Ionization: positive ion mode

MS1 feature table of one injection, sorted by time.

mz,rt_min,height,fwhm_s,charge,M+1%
669.624,15.97,1.7e1,3,-,-
689.675,15.97,1.6e1,3,-,-
499.508,15.97,1.3e1,5,-,-
671.650,15.97,1.3e1,6,-,-
630.615,15.97,4.1e1,13,-,-
146.988,15.97,3.9e1,36,-,-
591.584,15.97,3.4e1,7,-,-
621.617,15.97,2.8e1,6,-,-
570.607,15.97,2.7e1,4,-,-
284.922,15.97,2.2e1,3,-,-
520.510,15.97,1.9e1,3,-,-
691.684,15.97,1.7e1,4,-,-
674.673,15.98,3.1e1,4,-,-
628.595,15.98,2.7e1,8,-,-
688.686,15.98,2.6e1,7,-,-
704.708,15.98,2.1e1,5,-,-
500.510,15.98,1.6e1,4,-,-
519.489,15.98,1.1e1,2,-,-
726.705,15.98,7.1e0,3,-,-
588.558,15.99,3.9e1,11,-,-
582.614,15.99,3.7e1,4,-,-
643.589,15.99,1.6e1,8,-,-
241.892,15.99,1.3e1,5,-,-
115.972,15.99,1.3e1,4,-,-
407.355,15.99,1.1e1,4,-,-
623.647,16.00,2.3e1,7,-,-
100.018,16.00,2.2e1,9,-,-
642.603,16.00,2.2e1,4,-,-
535.514,16.00,2.0e1,11,-,-
927.250,16.00,1.7e1,6,-,-
573.527,16.00,1.2e1,4,-,-
697.665,16.00,1.1e1,6,-,-
602.580,16.01,4.4e1,8,-,-
650.661,16.01,4.4e1,12,-,-
614.565,16.01,2.9e1,10,-,-
670.646,16.01,2.4e1,7,-,-
728.725,16.01,1.8e1,3,-,-
481.459,16.01,9.1e0,5,-,-
567.585,16.02,3.5e1,5,-,-
146.985,16.02,3.4e1,4,-,-
676.691,16.02,3.3e1,8,1,62
546.515,16.02,3.3e1,5,-,-
623.629,16.02,2.8e1,5,-,-
690.711,16.02,2.7e1,6,-,-
754.724,16.02,9.1e0,3,-,-
520.502,16.02,2.5e1,2,-,-
525.524,16.02,2.2e1,12,-,-
645.638,16.02,1.5e1,5,-,-
719.722,16.02,9.1e0,8,-,-
646.637,16.03,4.1e1,12,-,-
572.527,16.03,2.7e1,4,-,-
704.718,16.03,2.0e1,7,-,-
597.630,16.03,1.8e1,5,-,-
102.095,16.03,1.6e1,4,-,-
529.559,16.03,8.3e0,4,-,-
100.098,16.03,7.1e0,3,-,-
182.194,16.04,2.1e1,4,-,-
720.748,16.04,1.4e1,4,-,-
660.641,16.05,3.4e1,5,-,-
560.523,16.05,2.8e1,3,-,-
589.559,16.05,2.6e1,10,-,-
508.499,16.05,2.4e1,8,-,-
542.565,16.05,2.0e1,6,-,-
715.208,16.05,1.9e1,5,-,-
661.662,16.05,1.9e1,3,-,-
734.740,16.05,1.3e1,3,-,-
138.983,16.05,1.2e1,5,-,-
636.650,16.06,4.3e1,9,-,-
680.695,16.06,3.6e1,4,-,-
141.001,16.06,3.3e1,7,-,-
273.183,16.06,2.7e1,3,-,-
145.959,16.06,2.0e1,11,-,-
443.348,16.06,1.4e1,6,-,-
685.623,16.06,1.2e1,5,-,-
742.742,16.06,9.5e0,5,-,-
114.018,16.06,7.6e0,6,-,-
730.735,16.07,1.4e1,5,-,-
102.071,16.07,1.0e1,6,-,-
142.105,16.07,6.1e0,4,-,-
582.605,16.08,4.0e1,3,-,-
510.506,16.08,3.6e1,9,-,-
526.555,16.08,3.0e1,3,-,-
675.672,16.08,1.8e1,4,-,-
641.593,16.08,1.2e1,4,-,-
456.467,16.08,8.1e0,8,-,-
540.556,16.08,4.3e1,5,-,-
565.558,16.08,2.9e1,7,-,-
642.610,16.08,2.3e1,7,-,-
708.745,16.08,1.6e1,6,-,-
100.015,16.08,1.5e1,7,-,-
136.031,16.08,1.4e1,7,-,-
486.516,16.08,1.3e1,4,-,-
101.514,16.08,9.1e0,5,-,-
452.417,16.08,9.1e0,4,-,-
622.646,16.09,4.3e1,6,-,-
548.525,16.09,4.2e1,10,-,-
621.626,16.09,3.0e1,6,-,-
157.093,16.09,1.6e1,4,-,-
711.693,16.09,1.2e1,5,-,-
581.602,16.11,3.4e1,3,-,-
551.548,16.11,3.0e1,11,-,-
677.681,16.11,2.4e1,6,-,-
694.728,16.11,2.0e1,7,-,-
663.685,16.11,1.8e1,5,-,-
102.090,16.11,1.2e1,6,-,-
331.221,16.11,9.2e0,7,-,-
184.989,16.12,4.2e1,6,-,-
617.601,16.12,2.5e1,6,-,-
715.194,16.12,2.3e1,7,-,-
468.472,16.12,1.2e1,4,-,-
703.716,16.12,1.0e1,5,-,-
624.657,16.13,4.3e1,13,-,-
406.346,16.13,3.0e1,16,-,-
623.626,16.13,2.9e1,4,-,-
628.589,16.13,2.8e1,4,1,64
549.526,16.13,2.7e1,9,-,-
110.023,16.13,2.4e1,7,-,-
245.893,16.13,1.7e1,4,-,-
142.995,16.13,1.7e1,7,-,-
124.094,16.13,8.1e0,8,-,-
548.536,16.13,3.7e1,10,-,-
644.626,16.13,3.6e1,5,-,-
655.608,16.13,1.5e1,5,-,-
101.510,16.13,1.2e1,5,-,-
146.985,16.14,3.4e1,3,-,-
532.492,16.14,2.5e1,15,-,-
586.549,16.14,2.4e1,5,-,-
103.961,16.14,2.2e1,8,-,-
714.687,16.14,1.9e1,6,-,-
170.105,16.14,1.5e1,8,-,-
504.446,16.14,1.4e1,2,-,-
250.188,16.14,1.2e1,4,-,-
682.711,16.14,1.2e1,6,-,-
241.898,16.14,1.1e1,5,-,-
702.552,16.14,1.0e1,4,-,-
138.983,16.14,1.0e1,6,-,-
928.266,16.14,1.0e1,2,-,-
588.568,16.15,4.1e1,6,-,-
603.563,16.15,2.6e1,5,-,-
555.577,16.15,2.2e1,4,-,-
523.517,16.15,1.6e1,6,-,-
544.504,16.15,1.4e1,3,-,-
707.525,16.15,1.3e1,6,-,-
101.012,16.15,7.9e0,7,-,-
602.571,16.16,4.1e1,11,-,-
102.133,16.16,3.4e1,18,-,-
527.552,16.16,1.8e1,2,-,-
744.747,16.16,1.1e1,4,-,-
610.633,16.17,4.2e1,21,-,-
319.305,16.17,3.8e1,3,-,-
534.515,16.17,3.6e1,10,-,-
536.531,16.17,3.5e1,3,-,-
690.679,16.17,2.9e1,2,-,-
633.618,16.17,2.9e1,15,-,-
644.617,16.17,2.8e1,5,-,-
512.531,16.17,2.7e1,7,-,-
250.181,16.17,1.6e1,4,-,-
105.960,16.17,1.0e1,5,-,-
770.700,16.17,7.1e0,4,-,-
614.559,16.18,2.7e1,6,-,-
157.090,16.18,1.7e1,9,-,-
391.290,16.18,1.6e1,9,-,-
290.223,16.18,1.5e1,2,-,-
730.716,16.18,1.3e1,5,-,-
703.702,16.18,1.2e1,3,-,-
543.474,16.18,8.1e0,9,-,-
754.734,16.18,7.1e0,6,-,-
182.197,16.19,2.4e1,5,-,-
157.084,16.19,9.1e0,7,-,-
529.571,16.19,6.5e0,3,-,-
562.543,16.19,4.4e1,12,-,-
554.582,16.19,4.2e1,3,-,-
638.656,16.19,3.6e1,5,-,-
491.450,16.19,1.1e1,4,-,-
736.752,16.19,1.0e1,5,-,-
772.788,16.19,9.1e0,6,-,-
637.332,16.19,6.1e0,5,-,-
184.991,16.20,3.9e1,13,-,-
597.629,16.20,1.8e1,4,-,-
149.030,16.20,1.1e1,6,-,-
101.514,16.20,1.0e1,5,-,-
515.554,16.20,6.4e0,4,-,-
758.783,16.20,5.1e0,5,-,-
579.573,16.21,4.4e1,11,-,-
560.534,16.21,3.2e1,3,-,-
223.996,16.21,2.2e1,8,-,-
704.715,16.21,2.1e1,5,-,-
185.124,16.21,7.1e0,3,-,-
593.579,16.22,3.9e1,4,-,-
273.174,16.22,3.1e1,8,-,-
577.570,16.22,2.5e1,5,-,-
569.604,16.22,2.3e1,6,-,-
715.215,16.22,1.8e1,5,-,-
516.458,16.22,1.1e1,3,-,-
146.987,16.23,3.4e1,7,-,-
676.700,16.23,2.4e1,8,-,-
638.671,16.24,3.6e1,7,-,-
551.541,16.24,3.0e1,13,-,-
539.542,16.24,2.9e1,12,-,-
603.581,16.24,2.7e1,5,-,-
215.135,16.24,1.9e1,6,-,-
482.415,16.24,1.2e1,4,-,-
929.250,16.24,8.1e0,3,-,-
752.728,16.24,6.1e0,5,-,-
588.558,16.24,3.1e1,5,-,-
600.549,16.24,2.9e1,7,-,-
545.494,16.24,1.3e1,5,-,-
453.799,16.24,1.2e1,14,-,-
149.940,16.24,7.1e0,4,-,-
605.592,16.25,3.4e1,10,-,-
522.514,16.25,3.0e1,11,-,-
245.891,16.25,1.2e1,7,-,-
502.444,16.25,5.1e0,4,-,-
636.660,16.26,3.8e1,9,-,-
565.568,16.26,3.3e1,9,-,-
614.569,16.26,2.7e1,4,-,-
186.988,16.26,2.1e1,6,-,-
393.303,16.26,9.1e0,6,-,-
503.445,16.26,6.1e0,3,-,-
630.615,16.27,3.3e1,6,-,-
719.733,16.27,1.3e1,7,-,-
718.747,16.27,1.2e1,4,-,-
610.178,16.27,1.2e1,4,-,-
744.714,16.27,1.1e1,4,-,-
536.527,16.28,3.6e1,20,-,-
581.590,16.28,3.4e1,6,-,-
644.625,16.28,2.8e1,3,-,-
647.623,16.28,2.6e1,6,-,-
688.684,16.29,2.4e1,6,-,-
101.019,16.29,7.1e0,4,-,-
510.518,16.30,2.8e1,12,-,-
612.654,16.30,1.8e1,6,-,-
508.486,16.30,1.6e1,2,-,-
339.358,16.30,2.1e1,4,-,-
637.657,16.30,2.1e1,5,-,-
587.534,16.30,1.9e1,5,-,-
570.501,16.30,1.8e1,3,-,-
691.683,16.30,1.6e1,5,-,-
105.960,16.30,1.3e1,4,-,-
142.102,16.30,1.0e1,6,-,-
546.506,16.31,2.4e1,4,-,-
690.688,16.31,2.4e1,4,-,-
525.534,16.31,2.2e1,6,-,-
494.485,16.31,1.3e1,5,-,-
548.534,16.32,3.7e1,4,-,-
588.551,16.32,3.0e1,8,-,-
635.641,16.32,2.9e1,9,-,-
101.512,16.32,6.2e0,4,-,-
184.995,16.33,3.3e1,17,-,-
591.573,16.33,3.1e1,9,-,-
642.605,16.33,3.0e1,5,-,-
542.561,16.33,2.1e1,4,-,-
656.613,16.33,1.9e1,4,-,-
102.077,16.33,1.7e1,3,-,-
336.339,16.33,1.6e1,4,-,-
725.662,16.33,8.4e0,5,-,-
638.660,16.34,3.3e1,5,-,-
406.350,16.34,1.7e1,4,-,-
110.021,16.34,1.2e1,6,-,-
696.624,16.34,1.2e1,4,-,-
770.749,16.34,5.5e0,3,-,-
676.680,16.35,2.9e1,8,-,-
577.556,16.35,2.8e1,7,-,-
512.532,16.35,2.5e1,4,-,-
560.540,16.35,2.4e1,3,-,-
555.577,16.35,2.0e1,4,-,-
245.895,16.35,1.2e1,4,-,-
751.528,16.35,8.1e0,5,-,-
602.566,16.35,3.3e1,11,-,-
217.112,16.35,1.6e1,4,-,-
541.563,16.35,1.4e1,5,-,-
479.421,16.35,7.1e0,4,-,-
590.573,16.36,4.3e1,3,-,-
602.578,16.36,3.7e1,6,-,-
662.661,16.36,3.1e1,4,-,-
526.540,16.36,2.9e1,5,-,-
678.688,16.36,2.6e1,6,-,-
649.655,16.36,2.2e1,4,-,-
629.582,16.36,2.1e1,3,-,-
616.585,16.37,4.1e1,5,-,-
111.522,16.37,2.1e1,13,-,-
170.096,16.37,1.4e1,4,-,-
171.155,16.37,1.4e1,4,-,-
613.536,16.37,9.1e0,4,-,-
112.115,16.37,7.1e0,5,-,-
638.235,16.38,2.2e1,10,-,-
102.090,16.38,1.9e1,5,-,-
532.501,16.38,1.9e1,5,-,-
601.550,16.39,2.6e1,5,-,-
584.635,16.39,1.7e1,4,-,-
712.675,16.39,1.7e1,3,-,-
724.705,16.39,1.1e1,3,-,-
507.465,16.39,1.1e1,5,-,-
538.544,16.40,4.4e1,17,-,-
593.591,16.40,3.9e1,9,-,-
524.531,16.40,3.4e1,8,-,-
579.574,16.40,3.4e1,6,-,-
605.583,16.40,3.2e1,6,-,-
136.024,16.40,1.4e1,3,-,-
634.633,16.41,4.0e1,6,-,-
644.613,16.41,3.1e1,8,-,-
103.962,16.41,2.8e1,37,-,-
534.513,16.41,2.7e1,4,-,-
141.008,16.41,2.1e1,6,-,-
506.481,16.41,2.0e1,5,-,-
482.459,16.41,1.9e1,6,-,-
525.525,16.41,1.8e1,8,-,-
615.164,16.41,1.3e1,4,-,-
733.754,16.41,1.2e1,2,-,-
795.552,16.41,1.0e1,2,-,-
632.626,16.41,3.6e1,4,-,-
548.528,16.41,3.5e1,4,-,-
508.499,16.41,2.5e1,4,-,-
686.656,16.41,2.5e1,6,-,-
728.725,16.41,9.1e0,4,-,-
713.655,16.41,9.1e0,5,-,-
664.678,16.42,3.2e1,7,-,-
623.645,16.42,2.8e1,11,-,-
496.501,16.42,2.2e1,6,-,-
124.094,16.42,5.1e0,5,-,-
562.543,16.43,4.1e1,12,-,-
215.131,16.43,1.8e1,5,-,-
788.611,16.43,1.2e1,7,-,-
478.441,16.43,1.0e1,4,-,-
516.453,16.43,8.1e0,6,-,-
624.652,16.44,3.2e1,11,-,-
704.702,16.44,2.3e1,8,-,-
692.697,16.44,1.7e1,3,-,-
488.410,16.44,1.1e1,5,-,-
489.431,16.44,8.3e0,3,-,-
273.177,16.45,3.0e1,12,-,-
638.676,16.45,2.9e1,6,-,-
647.643,16.45,1.7e1,4,-,-
533.494,16.45,1.7e1,3,-,-
102.078,16.45,1.4e1,5,-,-
674.673,16.46,3.4e1,5,-,-
672.653,16.46,2.7e1,5,-,-
569.570,16.46,2.7e1,5,-,-
927.274,16.46,1.8e1,3,-,-
570.507,16.46,1.7e1,5,-,-
217.118,16.46,1.7e1,5,-,-
559.484,16.46,1.2e1,6,-,-
534.518,16.46,2.4e1,6,-,-
546.515,16.46,2.3e1,7,-,-
601.535,16.46,1.9e1,6,-,-
105.960,16.46,1.5e1,5,-,-
639.226,16.46,1.2e1,5,-,-
742.717,16.46,1.0e1,4,-,-
113.018,16.46,9.1e0,6,-,-
662.666,16.47,3.5e1,4,-,-
605.572,16.47,3.1e1,4,-,-
609.622,16.47,2.9e1,5,-,-
522.500,16.47,2.7e1,4,-,-
600.554,16.47,2.0e1,5,-,-
768.732,16.47,7.1e0,9,-,-
636.642,16.48,4.3e1,9,-,-
554.575,16.48,4.2e1,8,-,-
564.550,16.48,3.9e1,6,-,-
645.603,16.48,2.1e1,4,-,-
130.168,16.48,5.1e0,4,-,-
341.287,16.48,5.1e0,5,-,-
650.665,16.49,3.5e1,6,-,-
573.525,16.49,2.0e1,2,-,-
744.738,16.49,1.0e1,11,-,-
602.582,16.50,3.9e1,4,-,-
616.587,16.50,3.9e1,5,-,-
593.599,16.50,3.6e1,5,-,-
498.506,16.50,2.1e1,10,-,-
470.492,16.50,1.2e1,4,-,-
407.343,16.50,7.1e0,4,-,-
638.660,16.51,3.3e1,6,-,-
588.545,16.51,2.6e1,4,-,-
637.662,16.51,1.5e1,5,-,-
142.103,16.51,9.1e0,9,-,-
182.193,16.52,3.0e1,6,-,-
406.346,16.52,2.7e1,6,-,-
217.116,16.52,2.3e1,4,-,-
666.692,16.52,2.3e1,6,-,-
549.510,16.52,1.9e1,7,-,-
569.590,16.52,1.9e1,3,-,-
215.133,16.52,1.8e1,3,-,-
599.548,16.52,1.6e1,4,-,-
129.996,16.52,9.7e0,6,-,-
622.641,16.52,3.8e1,5,-,-
508.498,16.52,2.3e1,5,-,-
535.520,16.52,2.2e1,4,-,-
638.247,16.52,1.2e1,3,-,-
147.944,16.52,7.1e0,4,-,-
510.513,16.53,2.9e1,10,-,-
629.589,16.53,2.1e1,7,-,-
141.000,16.53,1.4e1,6,-,-
741.662,16.53,6.9e0,5,-,-
683.572,16.53,5.9e0,4,-,-
581.587,16.54,3.2e1,9,-,-
649.657,16.54,2.7e1,5,-,-
512.529,16.54,2.6e1,7,-,-
143.964,16.54,2.4e1,8,-,-
560.527,16.54,2.4e1,6,-,-
640.648,16.54,2.1e1,4,-,-
612.534,16.54,2.0e1,4,-,-
